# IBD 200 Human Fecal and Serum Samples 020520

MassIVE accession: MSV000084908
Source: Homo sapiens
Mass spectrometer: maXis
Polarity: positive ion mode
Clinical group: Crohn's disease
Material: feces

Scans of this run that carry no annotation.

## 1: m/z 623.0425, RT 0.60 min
289.9412 <76>, 393.9728 <144>, 413.9739 <107>, 415.9715 <126>, 455.9876 <159>, 475.9934 <196>, 477.9873 <385>, 540.0053 <999>,
541.0090 <140>, 558.0176 <306>

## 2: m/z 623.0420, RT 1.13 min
331.9511 <78>, 393.9698 <185>, 413.9752 <119>, 415.9715 <84>, 455.9878 <167>, 475.9937 <146>, 477.9900 <347>, 540.0056 <999>,
541.0114 <121>, 558.0154 <359>

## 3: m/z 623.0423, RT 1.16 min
331.9528 <111>, 393.9721 <179>, 413.9762 <146>, 415.9724 <78>, 455.9886 <144>, 475.9955 <204>, 477.9900 <386>, 540.0076 <999>,
541.0114 <167>, 558.0156 <319>

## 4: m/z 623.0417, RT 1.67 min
331.9518 <108>, 393.9694 <171>, 413.9742 <89>, 415.9706 <127>, 455.9856 <155>, 475.9946 <128>, 477.9888 <399>, 540.0057 <999>,
541.0120 <95>, 558.0176 <289>

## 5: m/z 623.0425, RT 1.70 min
393.9688 <138>, 413.9732 <83>, 415.9692 <83>, 455.9868 <134>, 475.9916 <171>, 477.9889 <298>, 540.0060 <772>, 541.0080 <110>,
558.0165 <254>, 623.0332 <999>

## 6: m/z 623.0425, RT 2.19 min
331.9536 <92>, 393.9671 <146>, 413.9763 <104>, 415.9709 <104>, 455.9848 <183>, 475.9940 <161>, 477.9872 <324>, 540.0055 <999>,
541.0054 <114>, 558.0175 <303>

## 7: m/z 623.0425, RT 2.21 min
351.9607 <73>, 393.9707 <142>, 413.9762 <115>, 415.9709 <128>, 455.9883 <132>, 475.9930 <186>, 477.9876 <431>, 540.0055 <999>,
541.0088 <132>, 558.0172 <322>

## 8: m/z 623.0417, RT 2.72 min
331.9529 <78>, 393.9718 <160>, 413.9760 <96>, 415.9718 <104>, 455.9879 <113>, 475.9912 <151>, 477.9885 <312>, 540.0056 <999>,
541.0060 <108>, 558.0177 <307>

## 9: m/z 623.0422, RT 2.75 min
331.9508 <72>, 393.9691 <125>, 413.9758 <69>, 415.9676 <92>, 455.9868 <171>, 475.9926 <141>, 477.9886 <294>, 540.0060 <999>,
541.0085 <89>, 558.0153 <283>

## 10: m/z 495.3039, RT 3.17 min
112.1115 <375>, 129.1373 <234>, 155.1175 <360>, 225.0891 <334>, 350.1750 <247>, 421.2111 <422>, 452.2548 <343>, 466.2686 <999>,
467.2728 <329>, 478.2688 <416>

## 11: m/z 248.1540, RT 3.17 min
84.0803 <224>, 112.1109 <212>, 113.0687 <231>, 119.0480 <103>, 120.0545 <90>, 155.1170 <700>, 163.0361 <83>, 210.0655 <96>,
225.0888 <999>, 226.0935 <113>

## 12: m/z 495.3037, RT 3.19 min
100.0751 <77>, 112.1108 <184>, 155.1164 <107>, 225.0900 <147>, 421.2121 <131>, 452.2518 <113>, 466.2678 <317>, 467.2712 <86>,
478.2688 <175>, 495.2964 <999>

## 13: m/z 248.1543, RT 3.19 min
84.0802 <139>, 91.0546 <93>, 107.0471 <209>, 112.1105 <325>, 120.0566 <169>, 155.1162 <476>, 156.1166 <76>, 210.0700 <82>,
225.0898 <999>, 226.0876 <77>

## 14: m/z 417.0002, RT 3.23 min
86.0956 <240>, 109.0280 <222>, 133.0071 <177>, 221.0156 <845>, 238.9811 <999>, 240.9799 <251>, 290.9727 <282>, 292.9886 <179>,
309.0001 <288>, 326.9652 <245>

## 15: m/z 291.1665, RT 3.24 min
72.0803 <433>, 98.0588 <434>, 114.1020 <441>, 131.1280 <706>, 157.1073 <535>, 201.0531 <193>, 235.0741 <202>, 263.0694 <217>,
267.0998 <293>, 278.0559 <999>

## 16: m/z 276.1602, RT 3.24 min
92.0483 <314>, 108.0437 <541>, 120.0811 <472>, 124.0855 <999>, 156.0101 <567>, 186.0306 <372>, 204.0403 <618>, 213.1101 <241>,
263.0673 <142>, 265.0852 <157>

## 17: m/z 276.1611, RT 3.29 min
98.0597 <273>, 114.1018 <517>, 124.0861 <339>, 131.1273 <635>, 157.1060 <422>, 235.0744 <495>, 237.0939 <247>, 247.0767 <368>,
263.0670 <999>, 265.0841 <747>

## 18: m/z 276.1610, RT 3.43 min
98.0593 <259>, 114.1014 <319>, 120.0793 <999>, 131.1267 <502>, 157.1077 <335>, 219.0780 <175>, 235.0756 <265>, 247.0742 <247>,
263.0682 <793>, 265.0838 <914>

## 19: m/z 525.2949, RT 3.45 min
70.0648 <48>, 183.1487 <66>, 187.1061 <50>, 203.1007 <179>, 206.1171 <45>, 211.1430 <59>, 213.1212 <52>, 213.1580 <44>,
442.2689 <83>, 525.2889 <999>

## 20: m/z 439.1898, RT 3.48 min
72.0808 <88>, 107.0485 <189>, 149.0585 <60>, 205.1320 <171>, 206.1160 <999>, 207.1199 <84>, 276.2043 <66>, 277.1898 <117>,
294.2165 <55>, 425.2420 <47>

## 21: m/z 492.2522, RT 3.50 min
159.0901 <131>, 159.1114 <999>, 187.1073 <175>, 188.0674 <606>, 189.0756 <104>, 205.0946 <387>, 206.1001 <96>, 260.1348 <77>,
306.1426 <237>, 307.1465 <85>

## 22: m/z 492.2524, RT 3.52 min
136.0745 <143>, 159.1117 <999>, 160.1175 <203>, 164.0700 <187>, 187.1049 <520>, 188.0683 <749>, 189.0748 <186>, 205.0956 <483>,
288.1484 <174>, 306.1439 <278>

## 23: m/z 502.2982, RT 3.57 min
130.1203 <133>, 137.0568 <354>, 206.1142 <235>, 207.1242 <107>, 235.1419 <172>, 236.1259 <999>, 237.1325 <246>, 250.1462 <130>,
306.2152 <201>, 307.1957 <163>

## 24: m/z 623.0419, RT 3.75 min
331.9511 <87>, 393.9713 <142>, 413.9778 <94>, 415.9709 <120>, 455.9845 <157>, 475.9917 <159>, 477.9903 <338>, 540.0063 <999>,
541.0076 <113>, 558.0161 <287>

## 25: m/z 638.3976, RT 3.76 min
183.1474 <150>, 186.1217 <149>, 211.1421 <125>, 214.1156 <219>, 215.1380 <999>, 216.1411 <102>, 311.1698 <157>, 312.1743 <74>,
425.2732 <138>, 426.2735 <73>

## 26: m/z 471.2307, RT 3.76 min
98.0613 <165>, 115.0865 <341>, 116.0893 <103>, 157.1057 <632>, 223.0733 <316>, 255.1014 <999>, 297.1123 <609>, 313.1098 <104>,
315.1244 <317>, 341.0953 <151>

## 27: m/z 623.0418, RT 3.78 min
331.9513 <88>, 393.9710 <168>, 413.9760 <141>, 415.9738 <146>, 455.9862 <233>, 475.9929 <175>, 477.9890 <324>, 540.0060 <999>,
541.0047 <151>, 558.0152 <240>

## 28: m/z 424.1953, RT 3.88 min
124.0740 <190>, 179.0925 <45>, 180.1005 <999>, 181.1040 <49>, 303.1692 <116>

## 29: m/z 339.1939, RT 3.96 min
122.0570 <42>, 124.0741 <236>, 136.0740 <830>, 164.0689 <999>, 165.0726 <114>, 182.0822 <142>

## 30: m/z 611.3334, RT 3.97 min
133.0855 <528>, 187.1539 <544>, 244.1294 <926>, 303.0811 <560>, 303.1688 <950>, 490.0445 <479>, 529.2987 <885>, 608.8193 <999>,
609.3262 <796>, 609.8137 <666>
